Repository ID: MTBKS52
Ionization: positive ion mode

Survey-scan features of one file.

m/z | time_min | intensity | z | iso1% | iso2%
110.020 | 9.60 | 3.5e1 | - | - | -
156.979 | 9.60 | 1.6e1 | - | - | -
186.965 | 9.61 | 6.1e1 | - | - | -
303.892 | 9.61 | 1.7e1 | - | - | -
115.968 | 9.62 | 2.5e1 | - | - | -
141.004 | 9.62 | 1.8e1 | - | - | -
145.921 | 9.63 | 3.8e0 | - | - | -
467.280 | 9.65 | 5.8e1 | - | - | -
117.958 | 9.65 | 1.5e1 | - | - | -
147.973 | 9.67 | 5.5e0 | - | - | -
101.075 | 9.67 | 8.1e0 | - | - | -
224.003 | 9.67 | 5.6e0 | - | - | -
449.272 | 9.68 | 4.2e1 | - | - | -
333.215 | 9.68 | 2.2e1 | - | - | -
112.018 | 9.69 | 8.3e1 | 1 | 15 | -
115.972 | 9.69 | 2.5e1 | - | - | -
127.979 | 9.69 | 7.1e0 | - | - | -
113.966 | 9.70 | 6.9e1 | - | - | -
110.018 | 9.71 | 3.0e1 | - | - | -
111.522 | 9.71 | 2.5e1 | - | - | -
126.962 | 9.72 | 1.1e1 | - | - | -
113.969 | 9.73 | 7.4e1 | - | - | -
1705.153 | 9.73 | 7.6e0 | - | - | -
145.965 | 9.74 | 7.1e0 | - | - | -
948.308 | 9.74 | 7.1e0 | - | - | -
165.986 | 9.74 | 6.1e0 | - | - | -
141.963 | 9.75 | 6.6e1 | - | - | -
112.017 | 9.77 | 7.8e1 | - | - | -
110.022 | 9.77 | 3.2e1 | - | - | -
112.967 | 9.78 | 1.4e1 | - | - | -
954.639 | 9.78 | 7.1e0 | - | - | -
111.983 | 9.78 | 3.0e1 | - | - | -
100.505 | 9.78 | 2.0e1 | - | - | -
169.990 | 9.78 | 2.0e1 | - | - | -
100.009 | 9.78 | 1.0e1 | - | - | -
137.993 | 9.78 | 7.1e0 | - | - | -
467.287 | 9.79 | 5.2e1 | - | - | -
172.001 | 9.80 | 1.3e1 | - | - | -
168.007 | 9.83 | 5.1e0 | - | - | -
111.525 | 9.83 | 2.0e1 | - | - | -
114.970 | 9.84 | 1.9e1 | - | - | -
101.012 | 9.85 | 4.1e0 | - | - | -
183.084 | 9.86 | 6.2e1 | - | - | -
115.966 | 9.86 | 3.1e1 | - | - | -
183.987 | 9.86 | 4.1e0 | - | - | -
139.995 | 9.87 | 3.8e1 | - | - | -
100.012 | 9.87 | 1.2e1 | - | - | -
128.959 | 9.89 | 5.8e1 | - | - | -
102.098 | 9.89 | 6.1e0 | - | - | -
149.050 | 9.89 | 4.1e0 | - | - | -
113.966 | 9.89 | 7.1e1 | - | - | -
117.970 | 9.90 | 7.1e0 | - | - | -
213.890 | 9.90 | 5.1e0 | - | - | -
115.970 | 9.91 | 2.5e1 | - | - | -
169.981 | 9.91 | 2.2e1 | - | - | -
109.022 | 9.91 | 3.0e0 | - | - | -
112.966 | 9.92 | 1.8e1 | - | - | -
159.974 | 9.92 | 1.4e1 | - | - | -
114.976 | 9.93 | 1.1e1 | - | - | -
387.199 | 9.94 | 2.1e1 | - | - | -
117.963 | 9.94 | 1.4e1 | - | - | -
140.971 | 9.94 | 1.1e1 | - | - | -
113.968 | 9.95 | 8.2e1 | - | - | -
142.995 | 9.95 | 8.6e0 | - | - | -
213.890 | 9.97 | 5.1e0 | - | - | -
201.004 | 9.98 | 6.1e0 | - | - | -
100.510 | 9.99 | 3.6e1 | - | - | -
186.965 | 10.00 | 5.4e1 | - | - | -
117.972 | 10.00 | 1.7e1 | - | - | -
111.981 | 10.01 | 2.7e1 | - | - | -
111.521 | 10.02 | 2.3e1 | - | - | -
596.327 | 10.02 | 7.1e0 | - | - | -
1461.652 | 10.03 | 1.8e1 | - | - | -
295.230 | 10.03 | 6.1e0 | - | - | -
415.223 | 10.04 | 8.5e1 | - | - | -
184.991 | 10.04 | 3.5e1 | - | - | -
171.992 | 10.04 | 1.3e1 | - | - | -
153.992 | 10.04 | 1.2e1 | - | - | -
393.266 | 10.04 | 7.1e0 | - | - | -
446.255 | 10.05 | 7.4e1 | - | - | -
437.200 | 10.05 | 3.4e1 | - | - | -
149.961 | 10.05 | 5.1e0 | - | - | -
223.991 | 10.06 | 7.1e0 | - | - | -
114.973 | 10.07 | 1.6e1 | - | - | -
117.959 | 10.07 | 1.3e1 | - | - | -
100.025 | 10.07 | 7.3e0 | - | - | -
163.985 | 10.07 | 6.7e0 | - | - | -
112.019 | 10.10 | 8.8e1 | - | - | -
110.020 | 10.10 | 4.3e1 | - | - | -
416.213 | 10.10 | 3.1e1 | - | - | -
140.999 | 10.10 | 1.5e1 | - | - | -
432.218 | 10.10 | 6.7e0 | - | - | -
137.991 | 10.11 | 1.1e1 | - | - | -
138.975 | 10.11 | 1.0e1 | - | - | -
186.968 | 10.12 | 6.9e1 | - | - | -
115.971 | 10.13 | 3.1e1 | - | - | -
155.001 | 10.13 | 2.7e1 | - | - | -
351.241 | 10.13 | 9.1e0 | - | - | -
943.730 | 10.13 | 5.1e0 | - | - | -
119.086 | 10.14 | 1.1e1 | - | - | -
